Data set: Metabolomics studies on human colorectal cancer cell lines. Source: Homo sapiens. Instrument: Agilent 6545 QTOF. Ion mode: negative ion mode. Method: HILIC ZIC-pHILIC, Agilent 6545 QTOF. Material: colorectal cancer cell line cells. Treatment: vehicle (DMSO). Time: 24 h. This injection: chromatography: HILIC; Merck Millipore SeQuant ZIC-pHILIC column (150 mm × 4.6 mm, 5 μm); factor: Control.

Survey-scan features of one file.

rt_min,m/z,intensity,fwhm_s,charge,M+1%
15.83,134.893,2.0e3,25,-,-
15.83,111.005,1.9e3,5,-,-
15.84,290.088,2.9e3,11,-,-
15.84,171.833,2.6e3,37,-,-
15.85,181.006,1.8e3,18,-,-
15.86,287.930,4.7e3,43,-,-
15.87,172.847,6.3e3,40,-,-
15.87,290.069,5.0e3,18,-,-
15.87,368.045,3.5e3,19,-,-
15.87,350.866,2.6e3,39,-,-
15.87,418.101,2.5e3,3,-,-
15.87,273.054,1.9e3,16,-,-
15.87,285.044,1.8e3,24,-,-
15.88,364.888,7.0e3,43,-,-
15.88,369.063,4.9e3,18,-,-
15.88,174.844,3.1e3,41,-,-
15.88,150.889,3.0e3,30,-,-
15.88,483.730,1.8e3,7,-,-
15.89,214.931,1.9e3,6,-,-
15.92,213.088,3.1e3,23,-,-
15.92,477.727,2.1e3,25,-,-
15.92,326.051,2.0e3,12,-,-
15.92,259.920,1.8e3,8,-,-
15.93,222.065,6.5e3,19,-,-
15.93,222.083,3.0e3,22,-,-
15.93,290.086,2.5e3,3,-,-
15.93,247.449,2.1e3,6,-,-
15.94,217.066,6.8e3,18,-,-
15.94,603.984,2.3e3,10,-,-
15.95,224.062,2.5e3,14,-,-
15.96,394.997,3.5e3,78,-,-
15.96,168.044,3.0e3,20,-,-
15.98,326.030,3.3e3,14,-,-
15.98,166.070,3.1e3,37,-,-
15.98,196.920,2.1e3,51,-,-
16.00,219.046,4.4e3,22,-,-
16.00,269.014,2.7e3,26,-,-
16.00,219.063,2.2e3,22,-,-
16.00,134.880,2.1e3,14,-,-
16.01,541.054,3.2e3,20,1,25
16.01,138.018,2.1e3,11,-,-
16.01,544.991,1.8e3,17,-,-
16.02,562.062,1.8e3,11,-,-
16.03,233.942,5.5e3,41,-,-
16.03,170.045,3.3e3,26,-,-
16.04,540.077,7.5e3,6,1,26
16.04,663.103,5.3e3,18,1,36
16.04,1005.007,2.6e3,598,-,-
16.04,224.062,2.5e3,5,-,-
16.04,292.070,2.0e3,9,-,-
16.06,724.073,2.7e3,17,-,-
16.06,344.998,2.5e3,82,-,-
16.06,154.054,2.2e3,4,-,-
16.06,312.904,2.2e3,7,-,-
16.07,684.081,4.0e3,19,-,-
16.07,268.920,2.2e3,9,-,-
16.07,139.014,2.0e3,31,-,-
16.09,181.071,4.8e3,23,-,-
16.09,562.032,3.1e3,19,-,-
16.09,383.175,2.7e3,18,-,-
16.10,181.088,2.8e3,26,-,-
16.11,430.972,2.1e3,136,-,-
16.12,87.045,4.2e3,20,-,-
16.12,235.953,4.1e3,22,-,-
16.12,238.978,3.5e3,121,-,-
16.12,87.057,2.2e3,24,-,-
16.12,526.037,2.1e3,32,-,-
16.12,189.034,1.9e3,6,-,-
16.13,189.038,2.4e3,44,-,-
16.13,1006.998,2.2e3,103,-,-
16.13,129.019,1.9e3,37,-,-
16.14,310.901,7.4e3,37,-,-
16.14,131.035,2.7e3,15,-,-
16.15,352.097,7.2e3,26,-,-
16.15,391.906,2.4e3,16,-,-
16.15,186.088,2.2e3,23,-,-
16.15,603.985,2.1e3,10,-,-
16.16,181.028,5.2e3,19,-,-
16.16,181.044,2.5e3,9,-,-
16.16,60.994,2.2e3,11,-,-
16.18,314.929,2.3e3,16,-,-
16.18,235.971,2.3e3,22,-,-
16.19,173.974,7.8e3,23,-,-
16.19,313.951,5.9e3,19,-,-
16.19,292.910,5.0e3,24,1,28
16.19,242.979,2.1e3,31,-,-
16.19,157.051,2.1e3,14,-,-
16.20,157.036,3.0e3,21,-,-
16.20,152.996,2.1e3,13,-,-
16.20,311.902,2.0e3,25,-,-
16.21,418.075,5.8e3,93,-,-
16.21,197.022,4.5e3,18,-,-
16.21,193.005,2.1e3,20,-,-
16.21,228.931,2.0e3,29,-,-
16.22,156.947,5.4e3,21,-,-
16.22,339.924,3.2e3,66,-,-
16.22,147.044,2.4e3,39,-,-
16.23,78.959,5.3e3,7,-,-
16.23,155.962,4.1e3,18,-,-
16.23,125.001,3.1e3,17,-,-
